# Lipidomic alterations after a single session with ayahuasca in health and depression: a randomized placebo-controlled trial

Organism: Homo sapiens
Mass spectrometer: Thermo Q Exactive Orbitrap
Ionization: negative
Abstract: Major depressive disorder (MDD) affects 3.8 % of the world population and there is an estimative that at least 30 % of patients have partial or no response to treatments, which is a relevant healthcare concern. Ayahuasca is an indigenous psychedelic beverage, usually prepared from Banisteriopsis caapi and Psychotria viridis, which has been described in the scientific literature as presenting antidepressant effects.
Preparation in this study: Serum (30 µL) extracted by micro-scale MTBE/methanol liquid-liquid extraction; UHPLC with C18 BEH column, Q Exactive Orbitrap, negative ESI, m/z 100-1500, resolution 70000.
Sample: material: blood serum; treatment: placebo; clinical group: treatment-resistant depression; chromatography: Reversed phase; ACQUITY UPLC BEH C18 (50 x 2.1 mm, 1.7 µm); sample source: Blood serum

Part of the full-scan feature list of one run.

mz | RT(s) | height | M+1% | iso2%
178.9506 | 214 | 7.0e4 | - | -
305.1604 | 214 | 6.1e4 | - | -
140.9862 | 215 | 1.4e5 | - | -
401.2179 | 215 | 8.1e4 | - | -
367.8858 | 216 | 8.3e4 | - | -
343.1759 | 216 | 7.3e4 | - | -
301.0776 | 216 | 6.9e4 | - | -
136.0165 | 216 | 6.6e4 | - | -
433.9552 | 217 | 1.3e5 | - | -
315.9352 | 217 | 6.1e4 | - | -
452.8738 | 217 | 6.0e4 | - | -
381.0331 | 217 | 6.0e4 | - | -
403.1968 | 217 | 5.8e4 | - | -
216.9158 | 217 | 1.4e5 | - | -
305.2485 | 217 | 1.0e5 | - | -
219.9991 | 217 | 9.3e4 | - | -
142.9097 | 217 | 6.2e4 | - | -
318.0366 | 217 | 6.2e4 | - | -
436.8583 | 217 | 5.7e4 | - | -
248.0798 | 218 | 9.3e4 | - | -
238.9957 | 218 | 6.4e4 | - | -
298.1565 | 218 | 5.7e4 | - | -
171.0664 | 219 | 8.1e4 | - | -
223.7984 | 219 | 7.0e4 | - | -
272.9228 | 219 | 6.2e4 | - | -
146.9598 | 220 | 1.0e5 | - | -
290.9060 | 220 | 1.0e5 | - | -
114.9363 | 220 | 6.2e4 | - | -
141.0113 | 220 | 2.4e5 | - | -
406.9362 | 220 | 1.1e5 | - | -
347.8781 | 220 | 1.1e5 | - | -
371.1705 | 220 | 6.0e4 | - | -
127.0764 | 220 | 5.8e4 | - | -
154.9952 | 220 | 5.8e4 | - | -
470.2615 | 221 | 6.6e4 | - | -
418.9677 | 221 | 6.2e4 | - | -
385.9704 | 222 | 1.4e5 | - | -
206.9804 | 222 | 8.2e4 | - | -
358.9504 | 222 | 7.4e4 | - | -
424.8561 | 222 | 1.0e5 | - | -
280.2362 | 222 | 8.9e4 | - | -
376.9438 | 222 | 6.7e4 | - | -
426.8526 | 222 | 6.0e4 | - | -
416.9737 | 223 | 7.4e4 | - | -
229.1443 | 223 | 6.2e4 | - | -
181.0870 | 223 | 5.9e4 | - | -
307.9931 | 224 | 2.2e5 | - | -
217.0210 | 224 | 7.5e4 | - | -
445.2440 | 224 | 6.4e4 | - | -
268.9014 | 225 | 2.7e5 | - | -
125.9000 | 225 | 1.3e5 | - | -
145.0870 | 225 | 7.9e4 | - | -
537.3465 | 225 | 6.9e4 | - | -
217.0900 | 225 | 1.1e5 | - | -
141.0626 | 225 | 9.8e4 | - | -
194.9400 | 225 | 7.7e4 | - | -
123.0565 | 225 | 7.3e4 | - | -
171.0664 | 225 | 7.2e4 | - | -
172.9501 | 225 | 7.0e4 | - | -
113.0245 | 225 | 6.0e4 | - | -
452.8735 | 226 | 6.7e4 | - | -
259.1190 | 226 | 6.5e4 | - | -
303.1451 | 226 | 5.8e4 | - | -
361.2596 | 227 | 2.0e5 | - | -
256.9580 | 227 | 7.3e4 | - | -
418.9129 | 227 | 6.5e4 | - | -
315.9162 | 227 | 5.7e4 | - | -
550.8399 | 228 | 8.7e4 | - | -
216.9858 | 228 | 7.6e4 | - | -
353.9296 | 228 | 6.2e4 | - | -
295.9202 | 229 | 2.1e5 | - | -
519.2794 | 229 | 7.9e4 | - | -
470.8851 | 230 | 8.6e4 | - | -
127.9965 | 230 | 7.0e4 | - | -
230.9345 | 230 | 7.0e4 | - | -
258.9163 | 230 | 6.1e4 | - | -
254.9067 | 231 | 6.7e4 | - | -
654.8085 | 231 | 6.6e4 | - | -
396.8762 | 231 | 6.4e4 | - | -
171.0664 | 231 | 7.1e4 | - | -
293.9455 | 232 | 9.4e4 | - | -
470.8283 | 232 | 6.5e4 | - | -
334.9928 | 232 | 5.7e4 | - | -
255.1238 | 233 | 7.1e4 | - | -
188.0353 | 234 | 1.2e5 | - | -
169.1234 | 234 | 6.7e4 | - | -
310.9564 | 234 | 5.7e4 | - | -
413.2214 | 235 | 1.0e5 | - | -
494.8281 | 235 | 7.9e4 | - | -
131.0349 | 235 | 6.4e4 | - | -
225.1495 | 235 | 5.8e4 | - | -
142.9097 | 235 | 5.8e4 | - | -
410.1621 | 236 | 6.5e4 | - | -
337.2361 | 236 | 2.6e5 | 18 | -
116.0798 | 236 | 7.0e4 | - | -
351.2207 | 237 | 3.2e5 | - | -
547.8627 | 237 | 9.1e4 | - | -
125.8998 | 237 | 8.9e4 | - | -
371.1704 | 237 | 6.1e4 | - | -
335.8962 | 237 | 5.8e4 | - | -
